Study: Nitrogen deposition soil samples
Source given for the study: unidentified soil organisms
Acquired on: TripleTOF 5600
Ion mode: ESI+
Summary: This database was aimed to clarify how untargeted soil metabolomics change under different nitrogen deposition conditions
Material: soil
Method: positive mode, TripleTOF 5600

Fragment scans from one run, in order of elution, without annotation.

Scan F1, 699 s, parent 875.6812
mz = 875.675 681.677 681.650 663.629 645.662 645.625 381.384 364.358 327.289 195.036
rel. int. = 0.49 0.12 0.77 0.32 0.30 1.00 0.19 0.09 0.05 0.26

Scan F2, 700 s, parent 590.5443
mz = 590.545 573.397 573.295 572.560 373.198 304.296 286.274 247.210 201.107 133.083
rel. int. = 0.73 0.46 0.37 0.34 0.56 1.00 0.24 0.43 0.27 0.29

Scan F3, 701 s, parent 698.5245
mz = 698.523 681.584 680.615 663.589 662.610 630.537 619.520 618.536 509.490 416.387
rel. int. = 0.11 0.12 0.98 0.12 1.00 0.31 0.55 0.30 0.35 0.29

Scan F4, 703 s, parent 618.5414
mz = 618.538 600.467 600.431 334.251 334.234 304.326 283.253 247.203 201.112 80.049
rel. int. = 1.00 0.10 0.02 0.04 0.08 0.03 0.02 0.03 0.03 0.02

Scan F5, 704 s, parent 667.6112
mz = 667.611 649.651 403.375 401.355 386.343 384.326 383.403 382.387 312.324 105.071
rel. int. = 0.69 1.00 0.22 0.11 0.55 0.24 0.10 0.12 0.14 0.08

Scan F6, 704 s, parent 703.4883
mz = 686.630 685.610 668.617 667.605 403.363 402.356 387.347 386.337 385.328 384.328
rel. int. = 0.36 0.21 0.97 1.00 0.23 0.34 0.24 0.37 0.41 0.24

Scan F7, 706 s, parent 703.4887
mz = 686.620 685.607 668.611 667.599 403.360 402.355 387.345 386.334 385.330 384.327
rel. int. = 0.25 0.20 0.68 1.00 0.20 0.25 0.17 0.29 0.37 0.14

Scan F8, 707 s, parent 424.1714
mz = 133.067 107.048 105.073
rel. int. = 0.71 1.00 0.06

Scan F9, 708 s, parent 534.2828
mz = 517.239 517.211 345.152 217.109 173.081 155.068 102.130 83.049 60.083
rel. int. = 0.79 0.38 0.19 0.24 1.00 0.29 0.03 0.03 0.54

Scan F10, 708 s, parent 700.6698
mz = 700.669 683.608 665.598 641.595 403.368 401.355 386.341 384.327 375.334 358.308
rel. int. = 0.23 0.25 1.00 0.52 0.14 0.28 0.41 0.42 0.11 0.28

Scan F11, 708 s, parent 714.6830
mz = 696.664 669.647 467.470 415.389 414.373 403.361 386.336 384.328 105.072 74.098
rel. int. = 0.59 0.47 0.56 0.37 0.55 0.47 0.68 1.00 0.38 0.51

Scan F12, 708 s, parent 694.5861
mz = 694.588 676.680 676.638 676.603 649.673 649.654 621.627 438.346 437.344 383.402
rel. int. = 1.00 0.62 0.12 0.19 0.10 0.13 0.39 0.51 0.26 0.15

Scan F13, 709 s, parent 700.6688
mz = 683.614 665.595 641.597 403.375 401.355 386.340 384.326 375.335 358.304 355.297
rel. int. = 0.17 1.00 0.47 0.11 0.32 0.23 0.33 0.16 0.30 0.09

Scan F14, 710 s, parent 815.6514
mz = 815.658 718.575 665.626 654.591 621.627 618.550 401.349 384.326 355.311 195.035
rel. int. = 0.22 0.18 0.13 0.18 0.26 0.22 0.36 1.00 0.12 0.16

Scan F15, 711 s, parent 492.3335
mz = 457.195 325.149 163.075 159.080 147.080 145.065 133.066 121.065 107.051 105.071
rel. int. = 0.15 0.32 1.00 0.25 0.19 0.52 0.60 0.16 0.46 0.38

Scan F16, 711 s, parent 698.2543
mz = 698.260 680.630 618.557 618.520 509.494 416.389 295.100 281.053 221.084 207.031
rel. int. = 1.00 0.74 0.26 0.34 0.59 0.32 0.38 0.28 0.67 0.44

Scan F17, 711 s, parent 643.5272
mz = 643.518 625.588 564.464 388.341 361.329 361.315 339.299 195.041 105.068 95.086
rel. int. = 1.00 0.02 0.07 0.24 0.17 0.04 0.04 0.09 0.08 0.03

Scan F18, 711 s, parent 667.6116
mz = 667.605 649.641 622.646 622.620 403.366 401.351 386.340 384.329 383.393 382.389
rel. int. = 1.00 0.56 0.15 0.21 0.14 0.20 0.57 0.33 0.12 0.20

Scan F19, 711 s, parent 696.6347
mz = 689.607 678.605 665.659 637.610 619.645 619.606 597.513 484.467 466.459 294.244
rel. int. = 0.08 1.00 0.06 0.09 0.05 0.15 0.05 0.05 0.21 0.04

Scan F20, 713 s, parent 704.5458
mz = 704.548 687.623 686.611 669.614 668.607 403.362 387.340 386.337 385.332 164.094
rel. int. = 1.00 0.01 0.01 0.07 0.05 0.01 0.01 0.02 0.02 0.15

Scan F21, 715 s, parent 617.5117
mz = 617.504 600.467 600.451 600.434 592.577 549.476 533.206 133.085 89.063 45.038
rel. int. = 1.00 0.07 0.02 0.01 0.03 0.04 0.02 0.03 0.01 0.01

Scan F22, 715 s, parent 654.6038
mz = 654.599 636.604 636.576 632.555 618.586 465.393 465.380 439.379 437.359 163.079
rel. int. = 1.00 0.30 0.50 0.12 0.23 0.14 0.18 0.28 0.44 0.12

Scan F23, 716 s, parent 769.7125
mz = 769.701 751.702 701.627 665.594 632.580 487.457 470.440 401.353 384.323 355.305
rel. int. = 0.21 1.00 0.09 0.11 0.08 0.10 0.43 0.17 0.24 0.06

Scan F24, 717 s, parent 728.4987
mz = 728.493 683.635 669.625 665.597 647.632 643.525 403.366 401.352 386.342 384.322
rel. int. = 0.18 0.69 0.42 1.00 0.63 0.95 0.17 0.29 0.27 0.27

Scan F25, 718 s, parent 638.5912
mz = 621.530 621.490 620.618 603.531 356.370 339.290 265.250 121.103 95.087 81.071
rel. int. = 0.02 0.02 0.13 1.00 0.02 0.78 0.04 0.02 0.02 0.02

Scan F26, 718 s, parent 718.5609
mz = 718.557 701.620 683.608 665.598 401.355 384.328 367.302 355.301 131.085 105.071
rel. int. = 0.12 0.50 0.21 1.00 0.33 0.41 0.02 0.06 0.02 0.01

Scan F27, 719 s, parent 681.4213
mz = 681.413 663.638 647.481 647.447 645.627 627.608 509.495 381.384 364.356 100.113
rel. int. = 0.12 0.30 0.02 0.02 1.00 0.02 0.02 0.42 0.12 0.05

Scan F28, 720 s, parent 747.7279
mz = 702.621 684.607 666.597 665.617 645.635 402.358 401.356 385.330 384.328 381.386
rel. int. = 0.53 0.15 1.00 0.04 0.07 0.18 0.13 0.21 0.16 0.16

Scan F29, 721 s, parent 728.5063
mz = 683.646 669.632 665.600 647.632 643.528 565.526 401.350 386.336 384.327 382.387
rel. int. = 0.48 0.17 0.64 0.34 1.00 0.05 0.15 0.17 0.18 0.06

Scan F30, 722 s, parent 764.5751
mz = 764.571 708.607 687.625 665.679 665.646 644.534 575.502 383.413 381.385 102.129
rel. int. = 0.15 1.00 0.15 0.14 0.24 0.17 0.21 0.10 0.09 0.09

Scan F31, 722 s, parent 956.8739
mz = 956.872 939.838 921.854 921.830 640.588 639.577 401.348 384.332 375.337 358.311
rel. int. = 0.02 1.00 0.04 0.10 0.02 0.89 0.08 0.08 0.08 0.11

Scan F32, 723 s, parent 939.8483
mz = 939.844 921.837 665.593 640.588 639.581 401.351 384.328 375.337 358.311 355.299
rel. int. = 0.81 0.21 0.03 0.01 1.00 0.14 0.13 0.12 0.19 0.02

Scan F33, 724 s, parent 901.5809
mz = 901.568 869.569 869.532 623.282 623.253 591.255 563.270 563.246 559.218 531.232
rel. int. = 1.00 0.06 0.05 0.15 0.07 0.32 0.05 0.03 0.03 0.03

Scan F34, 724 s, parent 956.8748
mz = 939.832 921.854 921.782 640.594 639.581 591.253 401.348 384.326 375.337 358.311
rel. int. = 0.98 0.14 0.04 0.05 1.00 0.08 0.13 0.15 0.14 0.14

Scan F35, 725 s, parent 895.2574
mz = 701.630 701.603 665.612 665.583 401.359 195.036 80.050
rel. int. = 0.43 0.04 0.08 0.44 0.09 1.00 0.26

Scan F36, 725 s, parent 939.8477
mz = 921.880 921.840 921.812 665.598 639.576 401.353 401.333 384.325 375.339 358.314
rel. int. = 0.03 0.06 0.09 0.03 1.00 0.13 0.02 0.14 0.16 0.17

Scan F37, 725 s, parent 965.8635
mz = 961.870 961.822 947.864 666.597 665.588 647.632 646.641 646.615 401.354 384.329
rel. int. = 0.34 0.78 0.27 0.14 1.00 0.46 0.24 0.34 0.33 0.34

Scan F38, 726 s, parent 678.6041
mz = 678.612 549.487 291.231 247.221 133.086 89.061 85.103
rel. int. = 1.00 0.03 0.04 0.08 0.22 0.08 0.07

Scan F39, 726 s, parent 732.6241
mz = 701.624 687.622 683.609 669.619 665.592 404.371 401.353 388.351 387.355 384.327
rel. int. = 0.41 0.37 0.51 0.94 1.00 0.19 0.52 0.23 0.19 0.58

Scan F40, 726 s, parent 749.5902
mz = 749.581 732.622 732.611 704.617 668.606 667.606 403.376 402.346 387.351 386.336
rel. int. = 1.00 0.31 0.20 0.28 0.90 0.34 0.36 0.13 0.13 0.19

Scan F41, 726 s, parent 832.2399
mz = 832.234 577.134 503.110 429.088 415.037 355.070 341.015 281.050 266.999 221.083
rel. int. = 1.00 0.05 0.08 0.10 0.07 0.75 0.08 0.28 0.06 0.17

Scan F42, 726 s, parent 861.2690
mz = 832.249 601.512 383.403 355.081 355.062 341.018 326.972 281.046 281.033 221.078
rel. int. = 0.53 0.91 0.18 1.00 0.83 0.34 0.33 0.89 0.16 0.14

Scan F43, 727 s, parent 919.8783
mz = 919.879 901.867 637.620 619.610 381.379 364.362 355.372 355.355 338.343 282.281
rel. int. = 0.81 0.11 0.02 1.00 0.08 0.02 0.04 0.03 0.02 0.01

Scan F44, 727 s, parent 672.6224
mz = 672.613 655.609 654.610 654.576 403.379 389.338 386.342 372.328 358.312 344.325
rel. int. = 0.33 1.00 0.16 0.18 0.23 0.14 0.48 0.58 0.16 0.22

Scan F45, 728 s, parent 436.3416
mz = 350.257 163.077 159.088 149.023 133.070 121.066 107.048 105.075 87.046 46.067
rel. int. = 0.20 0.34 0.20 1.00 0.18 0.23 0.25 0.27 0.65 0.38

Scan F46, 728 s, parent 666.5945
mz = 666.597 648.646 616.560 385.331 384.403 383.398 382.390 381.387 364.361 100.114
rel. int. = 0.12 1.00 0.05 0.05 0.12 0.12 0.10 0.09 0.04 0.05

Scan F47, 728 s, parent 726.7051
mz = 681.652 667.675 663.641 663.602 649.660 647.563 645.627 401.369 384.331 381.386
rel. int. = 0.81 0.06 0.38 0.05 0.09 0.06 1.00 0.05 0.06 0.17

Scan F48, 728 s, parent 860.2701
mz = 860.275 666.678 666.647 665.648 648.657 645.606 381.380 46.068
rel. int. = 1.00 0.09 0.35 0.18 0.61 0.17 0.70 0.05

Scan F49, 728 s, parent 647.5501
mz = 444.432 444.414 402.399 402.377 402.359 383.389 381.391 360.341 360.325 282.277
rel. int. = 0.14 1.00 0.13 0.33 0.31 0.41 0.39 0.17 0.17 0.35

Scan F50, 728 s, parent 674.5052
mz = 657.633 657.582 639.578 638.577 402.359 401.369 401.349 384.324 375.338 358.310
rel. int. = 0.11 0.18 1.00 0.04 0.05 0.07 0.15 0.20 0.19 0.44

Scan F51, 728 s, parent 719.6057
mz = 702.620 684.609 666.600 402.358 401.353 385.330 384.326 356.303 355.299 131.087
rel. int. = 0.48 0.22 1.00 0.20 0.15 0.26 0.20 0.02 0.02 0.02

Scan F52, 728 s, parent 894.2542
mz = 724.591 702.631 666.599 666.564 617.564 401.367 385.356 385.332 384.328 80.050
rel. int. = 0.25 0.15 0.33 0.19 0.30 0.30 0.22 1.00 0.89 0.78

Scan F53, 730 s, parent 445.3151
mz = 445.312 195.039
rel. int. = 1.00 0.06

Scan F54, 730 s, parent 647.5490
mz = 647.542 444.467 444.414 402.364 383.380 381.387 381.293 360.322 335.145 117.138
rel. int. = 0.22 0.05 1.00 0.39 0.07 0.09 0.18 0.46 0.09 0.04

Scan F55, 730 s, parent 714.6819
mz = 714.674 696.654 696.625 669.636 403.377 401.333 386.369 386.341 385.322 358.304
rel. int. = 0.79 0.46 0.64 0.56 0.83 0.64 0.42 1.00 0.37 0.36

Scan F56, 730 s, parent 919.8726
mz = 919.878 901.924 901.905 901.833 620.624 619.679 619.610 381.390 381.375 355.366
rel. int. = 0.75 0.03 0.02 0.16 0.02 0.04 1.00 0.01 0.02 0.12

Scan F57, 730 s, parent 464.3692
mz = 447.268 405.223 343.010 341.027 237.152 181.087 165.093 147.081 133.065 107.048
rel. int. = 0.43 0.37 0.53 0.38 0.54 0.56 0.38 1.00 0.86 0.69

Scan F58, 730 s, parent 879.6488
mz = 879.656 685.654 685.634 667.617 667.569 602.518 386.332 286.991 195.036 116.968
rel. int. = 0.93 0.06 0.13 0.28 0.05 0.15 0.05 0.02 1.00 0.09

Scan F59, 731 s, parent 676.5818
mz = 676.579 659.523 658.495 641.595 641.563 606.599 386.336 133.085 95.083
rel. int. = 1.00 0.07 0.04 0.31 0.28 0.03 0.16 0.05 0.05

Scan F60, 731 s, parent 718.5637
mz = 718.566 701.617 683.605 665.596 663.480 401.352 384.326 367.296 355.302 164.092
rel. int. = 0.09 0.45 0.17 1.00 0.02 0.35 0.41 0.02 0.05 0.02
